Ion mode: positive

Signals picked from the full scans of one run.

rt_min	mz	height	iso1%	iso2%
17.72	523.493	1.6e1	-	-
17.73	550.536	3.6e1	-	-
17.73	567.574	2.5e1	-	-
17.73	726.680	1.2e1	-	-
17.74	563.523	3.1e1	-	-
17.74	613.556	2.2e1	-	-
17.74	530.857	1.7e1	-	-
17.75	579.564	3.6e1	-	-
17.75	702.674	3.2e1	-	-
17.75	536.523	2.9e1	-	-
17.75	732.735	1.8e1	-	-
17.75	699.656	1.7e1	-	-
17.75	569.490	1.4e1	-	-
17.75	478.441	8.1e0	-	-
17.76	621.614	3.8e1	-	-
17.76	583.617	1.8e1	-	-
17.77	607.605	3.7e1	-	-
17.77	616.571	3.3e1	-	-
17.77	672.644	2.9e1	-	-
17.77	537.515	2.4e1	-	-
17.77	531.458	2.3e1	-	-
17.77	681.646	1.9e1	-	-
17.77	506.460	1.5e1	-	-
17.77	593.569	3.8e1	-	-
17.77	675.669	3.6e1	-	-
17.77	600.533	2.5e1	-	-
17.77	543.467	1.5e1	-	-
17.78	685.645	2.2e1	-	-
17.79	690.689	3.2e1	-	-
17.79	577.551	3.0e1	-	-
17.81	710.646	2.9e1	-	-
17.82	632.649	1.7e1	-	-
17.83	139.930	2.2e1	-	-
17.83	458.741	3.4e1	-	-
17.84	158.005	2.7e1	-	-
17.85	163.992	2.3e1	-	-
17.86	117.937	2.4e1	-	-
17.87	112.518	1.5e1	-	-
17.88	475.718	2.3e1	-	-
17.88	525.691	1.4e1	-	-
17.88	403.813	1.2e1	-	-
17.88	396.750	2.6e1	-	-
17.88	348.787	1.6e1	-	-
17.88	727.570	9.1e0	-	-
17.89	133.932	3.6e1	-	-
17.89	391.799	2.1e1	-	-
17.89	609.646	9.1e0	-	-
17.90	294.871	2.4e1	-	-
17.90	201.011	2.2e1	-	-
17.90	329.822	1.1e1	-	-
17.90	508.708	1.0e1	-	-
17.92	508.723	1.4e1	-	-
17.92	185.987	1.2e1	-	-
17.92	117.964	1.2e1	-	-
17.94	494.808	3.0e1	-	-
17.94	108.970	8.1e0	-	-
17.95	110.522	3.4e1	-	-
17.95	140.963	2.6e1	-	-
17.95	146.973	2.3e1	-	-
17.95	181.001	1.7e1	-	-
17.95	127.459	1.3e1	-	-
17.95	125.472	1.2e1	-	-
17.95	302.900	1.1e1	-	-
17.95	497.715	5.1e0	-	-
17.96	122.969	8.1e0	-	-
17.97	288.900	2.0e1	-	-
17.97	109.023	1.9e1	-	-
17.97	127.967	1.3e1	-	-
17.97	130.009	1.1e1	-	-
17.97	112.522	8.1e0	-	-
17.98	136.465	1.3e1	-	-
17.98	176.976	1.1e1	-	-
17.98	114.910	5.1e0	-	-
17.98	471.812	5.1e0	-	-
17.98	109.523	4.1e0	-	-
17.99	117.940	2.5e1	-	-
17.99	230.887	2.1e1	-	-
17.99	133.929	8.1e0	-	-
17.99	512.833	3.8e1	-	-
17.99	158.002	2.0e1	-	-
17.99	523.734	9.5e0	-	-
17.99	712.581	4.1e0	-	-
18.00	112.021	3.3e1	-	-
18.00	256.896	2.6e1	-	-
18.00	144.988	2.6e1	-	-
18.00	129.962	1.3e1	-	-
18.00	127.972	1.3e1	-	-
18.00	137.989	1.1e1	-	-
18.01	137.966	1.4e1	-	-
18.01	321.893	1.0e1	-	-
18.02	481.720	1.3e1	-	-
18.03	480.723	2.7e1	-	-
18.04	276.905	2.7e1	-	-
18.04	102.017	9.1e0	-	-
18.05	299.905	3.2e1	-	-
18.05	218.873	1.5e1	-	-
18.05	129.955	1.1e1	-	-
18.05	407.803	6.1e0	-	-
18.05	244.871	3.3e1	-	-
18.05	117.935	2.0e1	-	-
18.05	127.456	1.5e1	-	-
18.06	597.646	1.8e1	-	-
18.06	136.460	1.2e1	-	-
18.06	320.799	7.1e0	-	-
18.06	105.964	6.9e0	-	-
18.06	186.421	6.1e0	-	-
18.06	492.735	5.1e0	-	-
18.06	100.933	4.1e0	-	-
18.07	131.936	1.2e1	-	-
18.07	164.002	6.1e0	-	-
18.09	285.901	3.4e1	-	-
18.09	110.524	1.6e1	-	-
18.10	172.963	9.1e0	-	-
18.10	513.817	7.1e0	-	-
18.10	148.973	6.1e0	-	-
18.10	112.017	2.6e1	-	-
18.10	125.469	4.1e0	-	-
18.11	318.801	3.5e1	-	-
18.11	480.731	3.2e1	-	-
18.11	131.975	2.0e1	-	-
18.11	103.963	7.1e0	-	-
18.11	109.025	7.1e0	-	-
18.11	237.373	5.1e0	-	-
18.11	223.989	4.1e0	-	-
18.12	125.971	8.1e0	-	-
18.12	316.824	7.1e0	-	-
18.12	104.955	4.1e0	-	-
18.13	149.957	2.2e1	-	-
18.14	143.962	3.4e1	-	-
18.15	414.763	8.1e0	-	-
18.16	288.907	1.4e1	-	-
18.16	115.970	3.7e1	-	-
18.16	276.902	2.2e1	-	-
18.17	117.965	1.1e1	-	-
18.18	127.455	1.2e1	-	-
18.19	144.985	9.7e0	-	-
18.19	100.019	6.1e0	-	-
18.19	103.958	5.1e0	-	-
18.20	303.888	2.3e1	-	-
18.20	131.934	1.4e1	-	-
18.20	102.018	8.1e0	-	-
18.21	156.973	1.8e1	-	-
18.21	480.719	1.5e1	-	-
18.21	603.634	4.1e0	-	-
18.21	512.834	1.3e1	-	-
18.21	293.853	8.1e0	-	-
18.21	129.954	6.1e0	-	-
18.21	109.027	5.1e0	-	-
18.21	133.937	3.0e0	-	-
18.22	112.969	2.9e1	-	-
18.22	304.901	2.3e1	-	-
18.22	241.894	1.9e1	-	-
18.22	185.925	9.1e0	-	-
18.22	410.788	8.1e0	-	-
18.22	146.959	8.1e0	-	-
18.24	126.973	1.9e1	-	-
18.24	140.968	1.7e1	-	-
18.24	300.907	6.1e0	-	-
18.24	111.527	4.1e0	-	-
18.25	193.927	1.5e1	-	-
18.25	406.789	9.1e0	-	-
18.25	597.663	5.1e0	-	-
18.25	110.973	4.1e0	-	-
18.26	203.402	3.0e0	-	-
18.26	554.702	3.0e0	-	-
18.27	235.876	1.1e1	-	-
18.27	480.727	1.0e1	-	-
18.27	102.513	3.0e0	-	-
18.27	289.893	7.1e0	-	-
18.27	508.773	2.0e0	-	-
18.28	149.962	1.1e1	-	-
18.28	512.845	1.1e1	-	-
18.28	121.965	4.1e0	-	-
18.29	303.890	1.9e1	-	-
18.29	118.943	8.7e0	-	-
18.29	399.808	3.0e0	-	-
18.30	408.791	3.0e1	-	-
18.30	276.907	1.9e1	-	-
18.30	183.993	8.1e0	-	-
18.31	135.946	8.5e0	-	-
18.31	415.758	4.1e0	-	-
18.32	101.971	6.1e0	-	-
18.33	125.964	1.0e1	-	-
18.33	140.999	6.1e0	-	-
18.33	105.962	6.0e0	-	-
18.33	595.132	2.0e0	-	-
18.34	117.938	2.2e1	-	-
18.34	363.802	1.9e1	-	-
18.34	118.945	1.9e1	-	-
18.34	138.989	7.1e0	-	-
18.34	124.963	6.1e0	-	-
18.34	239.902	2.0e0	-	-
18.35	420.791	6.1e0	-	-
18.35	648.582	3.0e0	-	-
18.35	179.000	3.0e0	-	-
18.36	111.020	1.5e1	-	-
18.36	103.956	4.1e0	-	-
18.37	111.976	2.3e1	-	-
18.37	115.968	2.1e1	-	-
18.37	135.950	1.2e1	-	-
18.37	465.794	4.1e0	-	-
18.38	241.893	1.2e1	-	-
18.38	184.996	7.1e0	-	-
18.38	408.800	2.9e1	-	-
18.38	193.927	1.6e1	-	-
18.38	138.981	9.1e0	-	-
18.38	105.958	4.1e0	-	-
18.39	131.935	8.1e0	-	-
18.40	263.877	2.2e1	-	-
18.40	112.961	1.5e1	-	-
18.40	131.978	1.0e1	-	-
18.41	140.997	1.1e1	-	-
18.41	131.973	1.0e1	-	-
18.41	195.917	4.1e0	-	-
18.41	242.891	4.1e0	-	-
18.41	178.985	4.1e0	-	-
18.42	453.791	1.2e1	-	-
18.43	100.935	1.0e1	-	-
18.43	105.965	3.0e0	-	-
18.43	145.939	3.9e1	-	-
18.43	525.725	4.1e0	-	-
18.44	184.986	1.9e1	-	-
18.44	293.848	7.1e0	-	-
18.45	182.987	3.2e1	-	-
18.45	247.865	3.0e0	-	-
18.46	260.886	8.1e0	-	-
18.46	420.785	6.1e0	-	-
18.48	193.920	7.1e0	-	-
18.49	453.797	1.0e1	-	-
18.51	176.976	5.1e0	-	-
18.52	143.967	3.8e1	-	-
18.52	112.957	1.1e1	-	-
18.54	140.964	1.0e1	-	-
18.54	139.967	3.4e1	-	-
18.54	159.973	2.4e1	-	-
18.54	512.832	7.1e0	-	-
18.54	100.506	5.2e0	-	-
18.57	159.968	2.0e1	-	-
18.57	163.940	1.4e1	-	-
18.57	158.000	5.1e0	-	-
18.58	151.949	5.6e0	-	-
18.58	217.863	5.1e0	-	-
18.58	102.955	2.2e0	-	-
18.59	275.898	5.1e0	-	-
18.59	108.964	5.1e0	-	-
18.59	169.976	3.0e0	-	-
18.60	107.955	1.6e1	-	-
18.60	144.957	6.6e0	-	-
18.60	236.942	7.1e0	-	-
18.60	130.016	3.0e0	-	-
18.62	218.886	3.0e0	-	-
18.63	116.950	4.1e0	-	-
18.65	259.855	6.2e0	-	-
18.65	509.763	3.0e0	-	-
18.66	101.968	6.4e0	-	-
18.66	126.957	6.2e0	-	-
18.66	262.885	5.1e0	-	-
18.66	102.013	5.1e0	-	-
18.68	156.968	1.1e1	-	-
18.69	303.892	1.3e1	-	-
18.70	100.935	1.3e1	-	-
18.70	184.989	9.1e0	-	-
18.70	275.901	5.1e0	-	-
18.71	263.867	2.1e1	-	-
18.71	338.854	5.1e0	-	-
18.71	131.971	5.1e0	-	-
18.71	217.868	6.1e0	-	-
18.72	103.963	3.0e0	-	-
18.74	128.952	3.6e1	-	-
18.74	139.965	2.7e1	-	-
18.76	101.969	7.1e0	-	-
18.77	217.858	3.0e0	-	-
18.78	154.967	8.9e0	-	-
18.78	151.949	4.1e0	-	-
18.79	149.954	7.1e0	-	-
18.80	102.098	4.1e0	-	-
18.81	258.888	2.2e1	-	-
18.84	159.970	1.8e1	-	-
18.84	156.973	6.1e0	-	-
18.84	131.981	3.0e0	-	-
18.85	146.945	1.3e1	-	-
18.86	163.939	1.2e1	-	-
18.86	133.926	2.7e0	-	-
18.87	111.972	8.1e0	-	-
18.87	157.995	4.1e0	-	-
18.87	101.964	7.1e0	-	-
18.88	111.966	8.1e0	-	-
18.88	102.015	6.1e0	-	-
18.89	108.960	3.0e0	-	-
18.90	139.969	2.1e1	-	-
18.91	111.027	4.1e0	-	-
18.91	512.811	4.1e0	-	-
18.92	100.932	7.1e0	-	-
18.94	135.947	2.5e1	-	-
18.95	140.965	9.1e0	-	-
18.96	263.869	1.0e1	-	-
18.96	157.040	3.0e0	-	-
18.97	107.953	1.9e1	-	-
18.98	117.936	3.4e1	-	-
18.98	163.948	1.6e1	-	-
18.98	135.950	2.9e1	-	-
18.98	408.785	1.1e1	-	-
18.98	303.893	8.1e0	-	-
18.99	459.782	2.0e0	-	-
19.01	186.962	2.8e1	-	-
19.01	125.969	5.1e0	-	-
19.03	158.001	6.1e0	-	-
19.03	156.970	6.1e0	-	-
19.07	130.968	2.7e1	-	-
19.08	139.966	2.2e1	-	-
19.08	102.017	3.0e0	-	-
19.09	184.991	9.1e0	-	-
19.10	195.911	7.1e0	-	-
19.10	106.993	4.1e0	-	-
19.11	142.962	2.4e1	-	-
19.12	116.954	4.3e0	-	-
19.13	114.969	1.1e1	-	-
19.14	146.943	1.6e1	-	-
19.14	163.949	1.2e1	-	-
19.14	453.798	8.1e0	-	-
19.14	470.812	4.1e0	-	-
19.15	185.985	6.1e0	-	-
19.15	101.967	6.1e0	-	-
19.16	186.962	3.3e1	-	-
19.16	142.968	1.8e1	-	-
19.18	101.050	4.1e0	-	-
19.18	254.856	3.0e0	-	-
19.20	258.889	1.7e1	-	-
19.21	159.974	9.1e0	-	-
19.22	164.945	2.0e0	-	-
19.23	101.966	3.0e0	-	-
19.24	195.916	1.0e1	-	-
19.25	128.957	3.6e1	-	-
19.25	117.940	3.0e1	-	-
19.25	116.954	4.1e0	-	-
19.25	115.982	3.0e0	-	-
19.25	191.939	3.0e0	-	-
19.27	128.034	3.7e0	-	-
19.29	142.969	1.8e1	-	-
19.31	100.927	4.1e0	-	-
19.31	135.949	3.4e1	-	-
19.32	241.887	9.1e0	-	-
19.32	159.980	8.1e0	-	-
19.32	138.973	4.1e0	-	-
19.33	118.946	2.8e1	-	-
19.33	246.874	6.7e0	-	-
19.33	105.936	4.1e0	-	-
19.34	129.958	2.0e0	-	-
19.35	258.886	1.5e1	-	-
19.35	133.956	4.1e0	-	-
19.36	107.956	1.3e1	-	-
19.36	159.973	1.2e1	-	-
19.36	128.033	3.0e0	-	-
19.37	111.971	4.1e0	-	-
19.39	102.094	6.1e0	-	-
19.40	114.970	9.1e0	-	-
19.42	241.889	7.8e0	-	-
19.44	155.002	5.1e0	-	-
19.44	154.968	5.1e0	-	-
19.44	304.890	4.1e0	-	-
19.45	108.953	3.0e0	-	-
